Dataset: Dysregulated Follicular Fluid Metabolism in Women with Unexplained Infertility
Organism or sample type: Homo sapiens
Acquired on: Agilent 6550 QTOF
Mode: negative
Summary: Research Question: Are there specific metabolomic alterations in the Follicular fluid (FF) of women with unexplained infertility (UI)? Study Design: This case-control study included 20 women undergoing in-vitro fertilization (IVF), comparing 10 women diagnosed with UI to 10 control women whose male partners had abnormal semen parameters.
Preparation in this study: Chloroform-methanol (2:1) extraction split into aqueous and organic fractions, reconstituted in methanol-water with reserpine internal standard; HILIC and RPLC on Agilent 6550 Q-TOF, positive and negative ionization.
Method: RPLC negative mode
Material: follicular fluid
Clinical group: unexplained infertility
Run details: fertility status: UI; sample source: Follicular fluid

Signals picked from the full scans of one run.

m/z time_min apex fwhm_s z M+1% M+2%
268.986 20.79 4.3e2 8 - - -
228.987 20.79 3.9e2 7 - - -
244.987 20.79 3.4e2 11 - - -
154.991 20.81 5.0e2 15 - - -
280.984 20.81 4.9e2 31 - - -
253.824 20.83 3.4e2 17 - - -
270.979 20.83 3.0e2 13 - - -
130.992 20.84 6.7e2 61 - - -
202.802 20.86 4.1e2 8 - - -
162.999 20.86 3.7e2 15 - - -
260.786 20.89 4.1e2 17 - - -
133.886 20.89 3.7e2 29 - - -
310.912 20.93 3.8e2 12 - - -
200.996 20.93 3.7e2 12 - - -
200.919 20.93 3.1e2 11 - - -
208.905 20.94 7.8e2 10 - - -
177.844 20.94 6.4e2 30 - - -
407.901 20.94 5.7e2 71 - - -
276.993 20.94 3.6e2 8 - - -
220.926 20.98 5.6e2 24 - - -
204.824 20.98 4.4e2 53 - - -
232.924 20.99 1.3e3 110 - - -
182.953 20.99 5.1e2 9 - - -
286.990 20.99 4.0e2 6 - - -
157.908 21.01 5.9e2 7 - - -
180.988 21.03 6.8e2 42 - - -
258.822 21.03 6.0e2 14 - - -
252.942 21.04 4.7e2 22 - - -
230.901 21.04 4.6e2 20 - - -
190.891 21.04 4.4e2 24 - - -
224.993 21.04 2.9e2 7 - - -
170.987 21.06 5.8e2 57 - - -
248.998 21.06 4.2e2 7 - - -
127.868 21.06 3.6e2 12 - - -
316.877 21.06 3.5e2 14 - - -
276.988 21.06 2.9e2 11 - - -
214.994 21.08 4.7e2 9 - - -
331.918 21.09 6.6e2 70 - - -
216.988 21.09 5.1e2 57 - - -
115.920 21.09 5.0e2 69 - - -
266.987 21.09 4.5e2 11 - - -
246.979 21.09 3.1e2 11 - - -
170.944 21.11 6.4e2 36 - - -
230.988 21.11 6.4e2 17 - - -
264.781 21.11 4.1e2 5 - - -
125.873 21.11 3.3e2 9 - - -
168.949 21.13 4.5e2 27 - - -
144.945 21.13 3.2e2 10 - - -
180.859 21.16 4.5e2 16 - - -
212.892 21.18 6.3e2 6 - - -
256.826 21.18 3.6e2 9 - - -
292.984 21.18 3.0e2 14 - - -
220.984 21.20 4.5e2 45 - - -
228.990 21.20 4.2e2 19 - - -
270.982 21.21 4.2e2 9 - - -
131.889 21.26 9.4e2 66 - - -
310.883 21.26 4.9e2 9 - - -
264.989 21.26 4.8e2 30 - - -
198.951 21.28 6.6e2 12 - - -
268.913 21.28 4.8e2 33 - - -
182.954 21.28 4.6e2 26 - - -
216.921 21.30 4.8e2 35 - - -
110.905 21.31 6.2e2 9 - - -
118.028 21.31 5.6e2 43 - - -
230.986 21.31 5.4e2 13 - - -
130.992 21.31 4.8e2 17 - - -
258.763 21.31 4.4e2 24 - - -
190.993 21.31 4.2e2 15 - - -
272.906 21.31 4.2e2 7 - - -
133.886 21.35 3.6e2 31 - - -
248.996 21.35 3.6e2 12 - - -
407.897 21.35 3.3e2 9 - - -
220.927 21.37 8.0e2 24 - - -
230.904 21.37 6.1e2 9 - - -
204.989 21.37 5.4e2 29 - - -
214.925 21.37 3.8e2 12 - - -
217.848 21.38 6.5e2 15 - - -
112.904 21.38 6.1e2 56 - - -
256.822 21.38 5.7e2 14 - - -
258.816 21.38 4.5e2 8 - - -
268.908 21.38 3.6e2 13 - - -
253.825 21.40 4.5e2 34 - - -
347.891 21.40 3.2e2 8 - - -
122.893 21.42 5.9e2 137 - - -
280.984 21.42 4.9e2 42 - - -
228.861 21.42 3.8e2 20 - - -
311.882 21.42 3.4e2 17 - - -
223.839 21.43 1.1e3 21 - - -
256.820 21.45 6.3e2 7 - - -
170.945 21.45 4.5e2 25 - - -
155.909 21.47 6.5e2 81 - - -
407.900 21.47 4.6e2 26 - - -
182.987 21.47 4.2e2 8 - - -
220.985 21.48 4.6e2 9 - - -
154.992 21.48 4.4e2 31 - - -
244.988 21.48 4.3e2 11 - - -
250.994 21.48 3.9e2 13 - - -
209.833 21.48 3.5e2 10 - - -
152.881 21.52 7.0e2 22 - - -
262.779 21.52 6.7e2 12 - - -
222.841 21.52 5.8e2 43 - - -
163.001 21.52 5.2e2 28 - - -
210.930 21.56 8.1e2 111 - - -
126.903 21.56 4.0e2 32 - - -
198.952 21.58 7.3e2 15 - - -
264.780 21.58 5.9e2 13 - - -
186.872 21.58 4.6e2 41 - - -
177.841 21.58 4.1e2 11 - - -
192.886 21.59 7.0e2 43 - - -
258.819 21.59 5.4e2 46 - - -
144.946 21.59 4.7e2 10 - - -
223.837 21.61 9.6e2 29 - - -
230.987 21.61 5.0e2 16 - - -
268.801 21.61 4.5e2 10 - - -
247.000 21.61 3.5e2 16 - - -
310.880 21.63 6.5e2 44 - - -
169.012 21.63 3.5e2 9 - - -
158.917 21.64 6.4e2 17 - - -
136.863 21.66 7.1e2 47 - - -
272.906 21.66 5.2e2 39 - - -
177.843 21.66 5.2e2 32 - - -
258.764 21.66 3.8e2 5 - - -
312.994 21.66 2.6e2 5 - - -
258.920 21.68 4.4e2 23 - - -
204.991 21.68 3.9e2 13 - - -
202.993 21.68 2.7e2 9 - - -
254.769 21.69 4.3e2 9 - - -
253.828 21.69 4.2e2 10 - - -
112.906 21.76 3.8e2 4 - - -
270.864 21.76 3.2e2 18 - - -
230.903 21.78 6.4e2 66 - - -
264.990 21.78 5.3e2 12 - - -
125.872 21.78 4.3e2 26 - - -
256.766 21.79 6.9e2 35 - - -
224.998 21.79 4.8e2 10 - - -
171.019 21.81 4.5e2 20 - - -
152.883 21.83 7.3e2 15 - - -
222.843 21.83 6.3e2 24 - - -
268.800 21.83 5.9e2 11 - - -
158.950 21.83 5.8e2 17 - - -
179.841 21.83 5.5e2 55 - - -
262.783 21.84 7.7e2 85 - - -
180.988 21.84 7.0e2 19 - - -
168.950 21.84 4.9e2 22 - - -
300.992 21.84 4.1e2 16 - - -
182.955 21.84 4.0e2 12 - - -
184.951 21.84 3.6e2 8 - - -
253.825 21.84 3.2e2 11 - - -
286.992 21.84 3.0e2 11 - - -
313.880 21.84 3.0e2 16 - - -
260.786 21.86 5.1e2 66 - - -
200.919 21.86 3.7e2 4 - - -
316.877 21.86 3.5e2 9 - - -
268.912 21.88 5.5e2 58 - - -
154.993 21.88 4.6e2 22 - - -
216.921 21.88 4.3e2 37 - - -
152.995 21.88 2.7e2 7 - - -
258.921 21.91 6.8e2 14 - - -
204.824 21.91 5.0e2 41 - - -
310.914 21.91 4.6e2 63 - - -
250.995 21.91 3.5e2 9 - - -
276.990 21.93 3.7e2 11 - - -
228.991 21.95 5.7e2 15 - - -
125.872 21.95 3.5e2 7 - - -
270.798 21.95 3.5e2 25 - - -
256.823 21.96 6.0e2 28 - - -
258.821 21.96 5.9e2 19 - - -
194.928 21.98 5.3e2 25 - - -
169.011 21.98 4.9e2 16 - - -
228.860 21.98 3.4e2 12 - - -
173.839 22.00 5.8e2 20 - - -
190.886 22.00 3.6e2 21 - - -
258.764 22.01 5.0e2 19 - - -
185.875 22.01 3.8e2 15 - - -
170.987 22.03 5.8e2 12 - - -
254.768 22.03 5.0e2 28 - - -
194.988 22.03 4.6e2 13 - - -
224.996 22.03 3.8e2 13 - - -
311.882 22.03 3.6e2 6 - - -
202.960 22.03 3.2e2 8 - - -
212.894 22.05 5.0e2 67 - - -
220.984 22.10 5.5e2 29 - - -
152.879 22.10 5.4e2 9 - - -
204.990 22.10 5.3e2 20 - - -
130.992 22.10 4.4e2 50 - - -
170.947 22.10 4.3e2 8 - - -
280.984 22.10 3.7e2 9 - - -
176.918 22.12 6.8e2 27 - - -
112.905 22.12 5.8e2 14 - - -
408.899 22.12 5.1e2 84 - - -
155.909 22.13 9.9e2 46 - - -
264.989 22.13 5.4e2 16 - - -
214.996 22.13 4.3e2 12 - - -
198.953 22.15 7.8e2 27 - - -
282.980 22.15 4.0e2 16 - - -
228.859 22.15 3.8e2 8 - - -
261.814 22.15 3.5e2 34 - - -
171.018 22.17 3.6e2 19 - - -
169.013 22.17 3.5e2 6 - - -
332.914 22.18 4.5e2 11 - - -
